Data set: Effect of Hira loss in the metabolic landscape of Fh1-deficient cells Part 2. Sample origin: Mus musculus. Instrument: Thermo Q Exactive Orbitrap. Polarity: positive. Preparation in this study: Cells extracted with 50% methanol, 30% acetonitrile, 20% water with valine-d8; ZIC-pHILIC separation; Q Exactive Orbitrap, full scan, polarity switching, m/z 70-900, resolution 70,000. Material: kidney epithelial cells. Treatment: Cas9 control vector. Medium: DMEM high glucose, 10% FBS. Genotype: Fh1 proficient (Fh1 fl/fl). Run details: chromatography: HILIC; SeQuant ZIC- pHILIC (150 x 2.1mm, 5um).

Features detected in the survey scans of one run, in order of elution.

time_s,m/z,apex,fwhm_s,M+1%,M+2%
578,86.095,4.0e5,7,-,-
579,465.099,1.3e6,7,-,-
579,88.076,9.8e5,29,-,-
581,258.159,1.1e6,14,-,-
581,125.000,9.7e5,11,-,-
581,87.079,7.5e5,6,-,-
581,158.081,2.5e5,9,-,-
583,131.082,1.5e6,11,-,-
583,257.993,1.4e6,10,-,-
583,258.149,1.3e6,16,-,-
583,325.154,8.6e5,17,-,-
583,508.139,2.7e5,6,-,-
583,91.987,2.5e5,19,-,-
584,633.153,8.8e5,7,-,-
584,72.055,2.9e5,14,-,-
584,758.168,2.5e5,9,-,-
585,132.056,1.1e6,12,-,-
585,98.983,7.8e5,14,-,-
585,520.249,6.6e5,6,-,-
586,283.110,6.3e5,14,-,-
588,132.097,1.3e6,14,-,-
588,132.052,1.0e6,12,-,-
588,523.199,6.3e5,6,-,-
588,71.072,3.9e5,19,-,-
588,71.071,1.9e5,19,-,-
589,261.604,7.8e5,9,-,-
590,98.984,1.2e6,31,-,-
591,258.220,1.5e6,9,-,-
591,362.083,1.2e6,12,-,-
591,386.169,9.5e5,7,-,-
591,258.228,5.5e5,17,-,-
591,86.095,4.7e5,11,-,-
593,132.037,1.2e6,5,-,-
593,336.087,6.8e5,17,-,-
593,772.314,5.4e5,7,-,-
593,451.187,5.3e5,12,-,-
593,394.189,2.5e5,18,-,-
594,258.060,7.9e5,7,-,-
594,361.087,4.9e5,4,-,-
594,90.091,4.2e5,26,-,-
595,189.087,1.3e6,14,-,-
595,233.113,6.2e5,11,-,-
595,135.101,4.8e5,6,-,-
595,547.237,4.7e5,9,-,-
595,388.254,3.8e5,23,-,-
595,86.095,3.0e5,11,-,-
596,344.168,5.6e5,26,-,-
596,258.080,5.2e5,8,-,-
596,136.022,4.2e5,20,-,-
596,416.055,2.5e5,11,-,-
596,101.071,2.0e5,6,-,-
596,215.103,1.4e5,10,-,-
598,194.118,9.3e5,26,-,-
598,340.153,8.2e5,9,-,-
598,88.076,6.4e5,11,-,-
598,108.056,5.8e5,23,-,-
598,281.095,5.2e5,19,-,-
598,208.162,2.8e5,16,-,-
598,191.128,2.4e5,4,-,-
599,111.055,9.4e5,21,-,-
599,569.220,5.7e5,6,-,-
599,156.070,3.8e5,8,-,-
599,224.186,3.6e5,19,-,-
599,81.045,2.8e5,19,-,-
599,97.040,2.2e5,23,-,-
599,158.154,2.0e5,20,-,-
599,89.071,1.5e5,11,-,-
600,501.222,9.5e5,9,-,-
600,296.066,4.5e5,13,-,-
600,279.159,3.5e5,14,-,-
600,305.252,2.8e5,19,-,-
600,212.010,2.4e5,6,-,-
600,237.170,2.3e5,6,-,-
600,138.066,2.2e5,11,-,-
600,346.031,2.1e5,20,-,-
600,160.097,1.9e5,14,-,-
600,99.055,1.8e5,10,-,-
600,375.198,1.8e5,9,-,-
600,156.086,1.7e5,11,-,-
601,312.116,1.3e6,10,-,-
601,92.016,6.3e5,13,-,-
601,212.104,6.1e5,10,-,-
601,74.096,3.9e5,20,-,-
601,523.203,3.3e5,8,-,-
601,344.034,2.3e5,15,-,-
601,221.138,1.8e5,11,-,-
601,146.081,1.6e5,4,-,-
601,210.170,1.5e5,13,-,-
603,123.055,3.6e5,13,-,-
603,231.097,3.3e5,18,-,-
603,105.074,3.0e5,13,-,-
603,149.117,2.4e5,14,-,-
603,111.067,2.3e5,14,-,-
603,212.112,2.2e5,13,-,-
603,139.015,2.0e5,20,-,-
603,148.004,2.0e5,9,-,-
603,193.134,2.0e5,13,-,-
603,564.358,1.9e5,16,-,-
603,166.086,1.7e5,19,-,-
603,130.159,1.5e5,14,-,-
603,570.179,1.4e5,5,-,-
603,108.081,1.4e5,18,-,-
603,235.042,1.2e5,6,-,-
604,321.115,8.6e5,10,-,-
604,403.232,8.4e5,28,-,-
604,157.074,6.6e5,18,-,-
604,112.023,4.7e5,9,-,-
604,217.129,4.4e5,13,-,-
604,383.217,3.6e5,25,-,-
604,217.107,2.9e5,16,-,-
604,174.992,2.7e5,15,-,-
604,111.030,2.4e5,10,-,-
604,200.172,2.0e5,16,-,-
604,128.071,1.8e5,11,-,-
604,125.107,1.6e5,5,-,-
604,431.197,1.4e5,14,-,-
605,491.180,8.3e5,19,17,-
605,130.050,8.2e5,4,-,-
605,212.127,3.4e5,18,-,-
605,74.060,3.1e5,24,-,-
605,404.186,2.8e5,15,-,-
605,151.096,2.5e5,15,-,-
605,228.123,2.1e5,21,-,-
605,153.991,1.9e5,8,-,-
605,212.070,1.9e5,6,-,-
605,212.181,1.8e5,10,-,-
605,203.223,1.8e5,11,-,-
605,106.086,1.5e5,6,-,-
605,212.076,1.5e5,14,-,-
606,212.087,6.5e5,14,-,-
606,400.244,5.9e5,21,24,-
606,309.129,5.5e5,9,-,-
606,86.060,5.2e5,18,-,-
606,241.154,4.5e5,16,-,-
606,235.080,4.0e5,11,-,-
606,149.023,4.0e5,24,-,-
606,276.196,3.6e5,19,-,-
606,212.063,3.4e5,11,-,-
606,288.253,3.3e5,18,-,-
606,212.109,3.2e5,18,-,-
606,175.071,2.7e5,10,-,-
606,313.175,2.6e5,13,-,-
606,212.179,2.3e5,15,-,-
606,391.284,2.1e5,16,-,-
606,157.097,2.0e5,14,-,-
606,212.123,2.0e5,5,-,-
606,335.094,1.9e5,10,-,-
606,156.056,1.9e5,15,-,-
606,365.078,1.8e5,6,-,-
606,191.111,1.6e5,10,-,-
606,180.159,1.6e5,18,-,-
606,127.087,1.5e5,14,-,-
606,224.128,1.4e5,14,-,-
606,702.267,1.4e5,9,-,-
606,389.146,1.4e5,8,-,-
606,156.066,1.3e5,7,-,-
608,315.158,1.2e6,13,14,-
608,178.059,1.0e6,14,-,-
608,212.084,8.8e5,16,-,-
608,136.062,4.3e5,13,-,-
608,156.070,3.7e5,7,-,-
608,216.086,3.7e5,14,-,-
608,257.149,3.2e5,16,-,-
608,382.200,2.9e5,13,-,-
608,146.980,2.7e5,16,-,-
608,236.073,2.5e5,13,-,-
608,216.066,2.1e5,11,-,-
608,536.165,2.1e5,14,-,-
608,347.170,2.0e5,19,-,-
608,186.124,1.8e5,14,-,-
608,82.053,1.8e5,24,-,-
608,401.195,1.8e5,13,-,-
608,107.070,1.6e5,6,-,-
608,369.160,1.4e5,8,-,-
608,86.096,1.4e5,5,-,-
608,245.150,1.4e5,9,-,-
608,461.139,1.3e5,6,-,-
608,122.081,1.2e5,9,-,-
608,142.086,1.2e5,11,-,-
608,462.146,1.2e5,9,-,-
609,250.051,6.6e5,11,-,-
609,332.005,3.4e5,20,-,-
609,100.076,3.0e5,19,-,-
609,298.096,2.9e5,15,-,-
609,212.078,2.4e5,11,-,-
609,147.168,2.2e5,13,-,-
609,136.112,2.1e5,11,-,-
609,215.023,1.6e5,18,-,-
609,425.178,1.5e5,7,-,-
609,546.183,1.5e5,6,-,-
609,116.107,1.3e5,15,-,-
609,427.158,1.2e5,6,-,-
609,73.065,1.2e5,9,-,-
609,244.118,1.2e5,10,-,-
610,84.044,1.3e6,4,-,-
610,445.165,1.3e6,11,13,9
610,101.071,7.8e5,4,-,-
610,88.076,6.5e5,27,-,-
610,325.127,6.0e5,10,-,-
610,195.088,4.9e5,21,-,-
